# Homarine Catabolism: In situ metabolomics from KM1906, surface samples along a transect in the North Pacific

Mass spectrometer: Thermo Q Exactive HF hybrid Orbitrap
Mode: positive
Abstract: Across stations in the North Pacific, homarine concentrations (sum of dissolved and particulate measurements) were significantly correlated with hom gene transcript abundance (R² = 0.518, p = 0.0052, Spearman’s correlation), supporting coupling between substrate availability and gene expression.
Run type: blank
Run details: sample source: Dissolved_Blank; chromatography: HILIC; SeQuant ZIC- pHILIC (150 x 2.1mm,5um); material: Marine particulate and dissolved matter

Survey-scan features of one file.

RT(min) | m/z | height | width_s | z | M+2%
4.59 | 181.014 | 1.9e4 | 28 | - | -
4.59 | 150.055 | 1.7e4 | 6 | - | -
4.59 | 130.109 | 1.7e4 | 14 | - | -
4.61 | 234.134 | 2.0e4 | 12 | - | -
4.61 | 438.379 | 2.0e4 | 51 | - | -
4.61 | 255.075 | 1.6e4 | 39 | - | -
4.61 | 185.154 | 1.6e4 | 22 | - | -
4.61 | 318.300 | 1.5e4 | 15 | - | -
4.62 | 400.887 | 6.9e4 | 154 | - | -
4.62 | 354.099 | 3.1e4 | 31 | - | -
4.62 | 357.098 | 2.7e4 | 95 | - | -
4.62 | 158.096 | 2.4e4 | 51 | - | -
4.62 | 297.042 | 2.2e4 | 7 | - | -
4.62 | 75.094 | 2.2e4 | 22 | - | -
4.62 | 208.181 | 1.9e4 | 32 | - | -
4.62 | 83.086 | 1.8e4 | 7 | - | -
4.64 | 358.234 | 1.9e4 | 22 | - | -
4.64 | 199.049 | 1.9e4 | 73 | - | -
4.64 | 142.004 | 1.7e4 | 6 | - | -
4.64 | 256.059 | 1.7e4 | 7 | - | -
4.64 | 284.295 | 1.7e4 | 6 | - | -
4.64 | 88.096 | 1.6e4 | 15 | - | -
4.64 | 136.076 | 1.6e4 | 15 | - | -
4.65 | 273.089 | 9.5e4 | 34 | - | -
4.65 | 97.051 | 2.4e4 | 11 | - | -
4.65 | 160.133 | 2.2e4 | 71 | - | -
4.65 | 382.130 | 1.9e4 | 44 | - | -
4.65 | 174.055 | 1.7e4 | 45 | - | -
4.65 | 241.003 | 1.7e4 | 10 | - | -
4.65 | 533.280 | 1.7e4 | 22 | - | -
4.65 | 316.188 | 1.7e4 | 9 | - | -
4.65 | 212.165 | 1.6e4 | 13 | - | -
4.67 | 151.112 | 2.2e4 | 7 | - | -
4.67 | 105.070 | 1.7e4 | 32 | - | -
4.67 | 258.279 | 1.6e4 | 9 | - | -
4.67 | 339.921 | 1.5e4 | 15 | - | -
4.68 | 304.176 | 1.5e4 | 9 | - | -
4.70 | 189.997 | 6.3e4 | 19 | - | -
4.70 | 141.047 | 4.3e4 | 32 | - | -
4.70 | 134.118 | 3.4e4 | 13 | - | -
4.70 | 180.102 | 2.8e4 | 50 | - | -
4.70 | 126.066 | 2.2e4 | 36 | - | -
4.71 | 117.102 | 2.3e4 | 53 | - | -
4.73 | 164.053 | 4.6e4 | 30 | - | -
4.73 | 186.952 | 2.9e4 | 63 | - | -
4.73 | 709.515 | 2.6e4 | 31 | - | -
4.73 | 186.008 | 2.3e4 | 26 | - | -
4.73 | 227.302 | 2.1e4 | 35 | - | -
4.73 | 170.118 | 2.1e4 | 30 | - | -
4.73 | 289.248 | 1.9e4 | 17 | - | -
4.73 | 316.285 | 1.9e4 | 27 | - | -
4.73 | 166.086 | 1.6e4 | 21 | - | -
4.75 | 98.045 | 8.6e4 | 24 | - | -
4.75 | 194.997 | 2.0e4 | 29 | - | -
4.75 | 334.310 | 2.0e4 | 20 | - | -
4.75 | 119.060 | 1.8e4 | 12 | - | -
4.78 | 268.104 | 2.7e4 | 6 | - | -
4.78 | 314.147 | 2.7e4 | 68 | - | -
4.78 | 171.102 | 1.7e4 | 22 | - | -
4.78 | 101.079 | 1.6e4 | 6 | - | -
4.78 | 127.112 | 1.5e4 | 10 | - | -
4.79 | 101.062 | 2.2e4 | 25 | - | -
4.79 | 482.405 | 1.6e4 | 5 | - | -
4.79 | 416.373 | 1.6e4 | 33 | - | -
4.79 | 213.093 | 1.5e4 | 60 | - | -
4.81 | 110.060 | 5.4e4 | 4 | - | -
4.81 | 211.108 | 2.7e4 | 18 | - | -
4.81 | 89.060 | 1.9e4 | 8 | - | -
4.82 | 99.049 | 5.7e4 | 27 | - | -
4.82 | 100.052 | 5.3e4 | 21 | - | -
4.82 | 218.211 | 2.3e4 | 44 | - | -
4.82 | 179.064 | 1.8e4 | 15 | - | -
4.82 | 95.801 | 1.7e4 | 6 | - | -
4.82 | 230.175 | 1.5e4 | 6 | - | -
4.84 | 146.081 | 5.4e4 | 39 | - | -
4.84 | 100.058 | 3.5e4 | 25 | - | -
4.84 | 113.060 | 1.9e4 | 17 | - | -
4.84 | 141.983 | 1.9e4 | 26 | - | -
4.84 | 340.348 | 1.8e4 | 35 | - | -
4.84 | 284.295 | 1.7e4 | 33 | - | -
4.84 | 96.290 | 1.6e4 | 13 | - | -
4.84 | 128.144 | 1.5e4 | 18 | - | -
4.85 | 552.871 | 2.2e4 | 43 | - | -
4.85 | 178.123 | 2.2e4 | 41 | - | -
4.85 | 120.081 | 1.9e4 | 11 | - | -
4.85 | 130.065 | 1.7e4 | 9 | - | -
4.87 | 182.118 | 2.1e4 | 48 | - | -
4.87 | 235.085 | 2.0e4 | 4 | - | -
4.87 | 125.096 | 2.0e4 | 8 | - | -
4.87 | 127.075 | 1.9e4 | 39 | - | -
4.87 | 126.128 | 1.9e4 | 13 | - | -
4.87 | 183.102 | 1.7e4 | 8 | - | -
4.87 | 359.205 | 1.6e4 | 18 | - | -
4.87 | 293.896 | 1.6e4 | 16 | - | -
4.87 | 153.127 | 1.5e4 | 12 | - | -
4.87 | 137.071 | 1.5e4 | 10 | - | -
4.88 | 98.985 | 4.8e4 | 36 | - | -
4.88 | 213.160 | 2.6e4 | 167 | - | -
4.88 | 153.077 | 1.8e4 | 31 | - | -
4.88 | 200.201 | 1.6e4 | 7 | - | -
4.88 | 104.037 | 1.5e4 | 5 | - | -
4.90 | 492.324 | 6.3e4 | 186 | 1 | -
4.90 | 101.055 | 5.2e4 | 25 | - | -
4.90 | 147.055 | 3.8e4 | 29 | - | -
4.90 | 151.112 | 2.1e4 | 9 | - | -
4.90 | 343.154 | 2.1e4 | 123 | - | -
4.90 | 385.975 | 2.0e4 | 13 | - | -
4.90 | 255.075 | 1.9e4 | 25 | - | -
4.90 | 203.045 | 1.7e4 | 24 | - | -
4.91 | 136.112 | 2.3e4 | 70 | - | -
4.91 | 145.040 | 2.2e4 | 41 | - | -
4.91 | 485.865 | 1.8e4 | 19 | - | -
4.91 | 144.077 | 1.8e4 | 29 | - | -
4.91 | 264.159 | 1.8e4 | 25 | - | -
4.91 | 234.133 | 1.7e4 | 21 | - | -
4.93 | 136.062 | 4.8e4 | 29 | - | -
4.93 | 225.134 | 2.3e4 | 34 | - | -
4.93 | 186.149 | 2.2e4 | 40 | - | -
4.93 | 432.238 | 1.8e4 | 32 | - | -
4.93 | 65.027 | 1.7e4 | 24 | - | -
4.93 | 226.211 | 1.6e4 | 22 | - | -
4.94 | 154.119 | 5.0e4 | 18 | - | -
4.94 | 131.043 | 4.9e4 | 20 | - | -
4.94 | 84.058 | 3.0e4 | 49 | - | -
4.94 | 123.941 | 2.6e4 | 34 | - | -
4.94 | 228.123 | 2.4e4 | 22 | - | -
4.94 | 381.384 | 2.0e4 | 17 | - | -
4.94 | 185.154 | 1.9e4 | 6 | - | -
4.94 | 262.172 | 1.6e4 | 12 | - | -
4.94 | 132.965 | 1.5e4 | 23 | - | -
4.96 | 300.998 | 3.6e4 | 31 | - | -
4.96 | 208.170 | 2.2e4 | 44 | - | -
4.96 | 354.939 | 1.5e4 | 9 | - | -
4.96 | 239.096 | 1.5e4 | 16 | - | -
4.98 | 192.944 | 6.0e4 | 32 | - | -
4.98 | 220.133 | 6.0e4 | 175 | - | -
4.98 | 244.263 | 3.0e4 | 143 | - | -
4.98 | 140.011 | 2.2e4 | 27 | - | -
4.98 | 130.065 | 2.1e4 | 19 | - | -
4.98 | 133.064 | 1.5e4 | 20 | - | -
4.99 | 427.108 | 2.7e4 | 32 | - | -
4.99 | 251.985 | 2.0e4 | 85 | - | -
4.99 | 236.128 | 1.8e4 | 14 | - | -
5.01 | 257.153 | 6.4e4 | 24 | - | -
5.01 | 277.922 | 4.7e4 | 32 | - | -
5.01 | 180.982 | 1.8e4 | 15 | - | -
5.01 | 104.037 | 1.5e4 | 6 | - | -
5.02 | 216.020 | 4.0e4 | 31 | - | -
5.02 | 197.097 | 2.2e4 | 23 | - | -
5.02 | 235.084 | 2.2e4 | 21 | - | -
5.04 | 135.096 | 4.8e4 | 6 | - | -
5.04 | 91.123 | 1.7e4 | 7 | - | -
5.05 | 172.097 | 3.2e4 | 42 | - | -
5.05 | 151.109 | 3.0e4 | 15 | - | -
5.05 | 378.905 | 2.4e4 | 21 | - | -
5.05 | 456.883 | 2.3e4 | 38 | - | -
5.05 | 174.055 | 2.2e4 | 14 | - | -
5.05 | 409.051 | 2.1e4 | 15 | - | -
5.05 | 362.899 | 2.1e4 | 30 | - | -
5.05 | 95.019 | 1.5e4 | 7 | - | -
5.05 | 112.112 | 1.5e4 | 12 | - | -
5.07 | 256.263 | 5.2e4 | 169 | - | -
5.07 | 150.085 | 2.2e4 | 29 | - | -
5.07 | 144.066 | 2.2e4 | 21 | - | -
5.07 | 148.039 | 1.9e4 | 18 | - | -
5.07 | 198.149 | 1.8e4 | 14 | - | -
5.08 | 312.229 | 3.3e4 | 34 | - | -
5.10 | 176.128 | 2.4e4 | 24 | - | -
5.10 | 257.143 | 2.0e4 | 9 | - | -
5.10 | 151.112 | 1.5e4 | 11 | - | -
5.12 | 88.096 | 1.6e4 | 8 | - | -
5.12 | 316.284 | 1.6e4 | 16 | - | -
5.13 | 237.100 | 4.1e4 | 36 | - | -
5.13 | 193.134 | 2.6e4 | 77 | - | -
5.13 | 288.113 | 2.3e4 | 34 | - | -
5.13 | 100.040 | 2.2e4 | 43 | - | -
5.13 | 371.327 | 1.8e4 | 14 | - | -
5.13 | 366.373 | 1.8e4 | 37 | - | -
5.13 | 160.023 | 1.8e4 | 20 | - | -
5.13 | 199.054 | 1.7e4 | 8 | - | -
5.13 | 184.038 | 1.6e4 | 9 | - | -
5.13 | 154.086 | 1.5e4 | 8 | - | -
5.15 | 135.096 | 8.8e4 | 6 | - | -
5.15 | 428.275 | 2.4e4 | 13 | - | -
5.15 | 165.139 | 2.1e4 | 29 | - | -
5.15 | 137.107 | 2.0e4 | 14 | - | -
5.15 | 385.975 | 1.5e4 | 8 | - | -
5.15 | 208.181 | 1.5e4 | 7 | - | -
5.16 | 709.515 | 1.7e4 | 6 | - | -
5.16 | 334.310 | 1.6e4 | 10 | - | -
5.18 | 148.993 | 3.8e4 | 39 | - | -
5.18 | 339.088 | 1.9e4 | 27 | - | -
5.18 | 394.352 | 1.7e4 | 9 | - | -
5.19 | 404.032 | 2.9e4 | 37 | - | -
5.19 | 117.066 | 2.5e4 | 43 | - | -
5.19 | 113.060 | 1.6e4 | 18 | - | -
5.21 | 141.113 | 9.2e4 | 54 | - | -
5.21 | 324.217 | 2.7e4 | 62 | - | -
5.21 | 339.920 | 1.7e4 | 8 | - | -
5.21 | 105.070 | 1.6e4 | 16 | - | -
